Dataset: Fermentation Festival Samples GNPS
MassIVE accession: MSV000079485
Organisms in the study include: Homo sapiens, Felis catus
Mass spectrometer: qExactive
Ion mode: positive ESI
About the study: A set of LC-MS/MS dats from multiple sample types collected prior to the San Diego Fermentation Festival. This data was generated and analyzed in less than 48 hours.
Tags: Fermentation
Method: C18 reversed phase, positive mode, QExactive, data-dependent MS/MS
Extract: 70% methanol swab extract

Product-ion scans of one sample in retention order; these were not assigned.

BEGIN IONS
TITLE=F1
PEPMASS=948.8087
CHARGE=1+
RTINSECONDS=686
197.0112 152
213.0061 257
214.9856 285
229.0011 999
232.9965 129
240.9830 116
247.0115 215
254.9621 214
254.9982 143
267.0894 151
270.9932 106
281.1048 153
283.0845 124
297.1012 110
325.0769 208
435.2787 109
601.4854 695
769.6722 695
END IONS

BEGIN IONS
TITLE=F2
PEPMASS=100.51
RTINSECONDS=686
100.0401 38
100.0509 108
100.0760 999
100.1126 42
100.9572 23
END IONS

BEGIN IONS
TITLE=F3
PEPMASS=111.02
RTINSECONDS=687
106.0150 999
END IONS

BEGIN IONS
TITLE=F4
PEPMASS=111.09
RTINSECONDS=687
102.9565 15
106.0149 8
111.0919 999
END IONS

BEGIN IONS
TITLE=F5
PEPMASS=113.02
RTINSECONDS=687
100.9571 853
111.0915 999
END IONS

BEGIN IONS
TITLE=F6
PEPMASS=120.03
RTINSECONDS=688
105.0699 999
115.9641 689
END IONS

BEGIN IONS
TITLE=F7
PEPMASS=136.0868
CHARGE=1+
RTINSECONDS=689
107.0605 35
109.0106 30
109.0763 294
119.0606 69
121.0635 14
121.0884 32
136.0866 999
END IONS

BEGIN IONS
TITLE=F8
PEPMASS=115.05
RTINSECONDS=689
115.0501 250
115.0758 134
115.0872 176
115.0948 999
115.1232 104
END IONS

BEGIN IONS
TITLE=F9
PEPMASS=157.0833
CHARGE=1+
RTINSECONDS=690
115.0871 33
115.9642 999
133.9747 215
139.1117 26
157.0839 749
END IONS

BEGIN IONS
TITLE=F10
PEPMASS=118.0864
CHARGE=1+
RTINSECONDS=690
100.0762 18
100.1124 702
101.0599 96
118.0864 999
END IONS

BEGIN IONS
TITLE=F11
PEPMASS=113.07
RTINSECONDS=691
101.5178 18
113.0711 999
END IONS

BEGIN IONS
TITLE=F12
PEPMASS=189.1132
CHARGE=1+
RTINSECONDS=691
107.0606 442
148.0868 636
172.0867 19
189.1133 999
END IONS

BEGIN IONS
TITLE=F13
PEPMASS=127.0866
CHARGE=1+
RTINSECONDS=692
109.0763 519
109.1014 128
110.0608 39
116.9721 26
127.0867 999
END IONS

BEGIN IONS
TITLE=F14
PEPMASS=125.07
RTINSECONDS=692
107.0606 17
108.0560 12
108.0640 9
125.0710 999
END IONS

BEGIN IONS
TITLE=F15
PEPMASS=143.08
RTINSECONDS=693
100.9570 85
101.0713 999
113.9640 30
114.9662 75
116.9519 83
117.9596 48
118.9674 584
119.9681 78
119.9753 52
120.9649 50
127.9674 61
134.9622 30
143.0811 79
END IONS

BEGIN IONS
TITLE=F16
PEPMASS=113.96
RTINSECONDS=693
100.0062 158
109.1356 12
109.9884 12
113.9638 999
END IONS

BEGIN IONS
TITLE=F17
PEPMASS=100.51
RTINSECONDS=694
100.0760 999
100.1121 41
100.9568 270
END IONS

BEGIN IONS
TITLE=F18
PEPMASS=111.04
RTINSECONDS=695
111.0667 999
111.0920 463
END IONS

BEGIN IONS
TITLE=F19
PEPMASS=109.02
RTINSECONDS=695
106.6495 999
END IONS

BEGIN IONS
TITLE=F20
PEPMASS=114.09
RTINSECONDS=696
100.0057 14
108.9583 13
114.0916 999
END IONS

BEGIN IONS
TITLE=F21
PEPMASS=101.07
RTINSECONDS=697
100.9573 117
101.0606 286
101.0714 999
101.0794 673
END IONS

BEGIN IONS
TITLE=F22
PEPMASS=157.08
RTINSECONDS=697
105.9555 42
113.9638 59
115.9643 999
116.9722 32
123.9657 22
126.9555 194
133.9501 104
133.9757 145
139.1115 42
144.9657 77
151.9601 38
157.0835 316
END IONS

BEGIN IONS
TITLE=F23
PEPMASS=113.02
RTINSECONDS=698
102.9546 999
113.0236 989
END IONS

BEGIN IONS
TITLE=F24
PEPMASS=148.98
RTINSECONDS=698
105.0336 304
107.9061 29
107.9506 432
113.9637 68
121.0285 299
121.9661 80
125.9610 263
130.9664 837
131.0489 90
148.9769 999
END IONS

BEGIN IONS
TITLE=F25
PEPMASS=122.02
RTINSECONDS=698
103.9558 16
104.0089 52
116.9663 603
122.0193 999
END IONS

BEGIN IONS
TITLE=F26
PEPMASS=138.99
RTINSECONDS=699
111.0806 23
113.9639 473
115.9704 999
116.9721 511
121.0284 250
121.0397 87
121.1011 54
124.9778 22
131.9744 105
END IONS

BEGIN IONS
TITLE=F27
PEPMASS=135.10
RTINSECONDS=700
107.0492 584
107.0859 999
121.9714 77
END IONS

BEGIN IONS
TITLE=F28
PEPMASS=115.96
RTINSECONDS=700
101.1258 212
111.9687 285
113.9640 999
END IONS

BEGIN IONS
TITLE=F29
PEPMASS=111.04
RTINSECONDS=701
102.9563 999
END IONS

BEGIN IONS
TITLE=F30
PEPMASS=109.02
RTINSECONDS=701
104.0623 999
107.0498 913
107.0854 888
END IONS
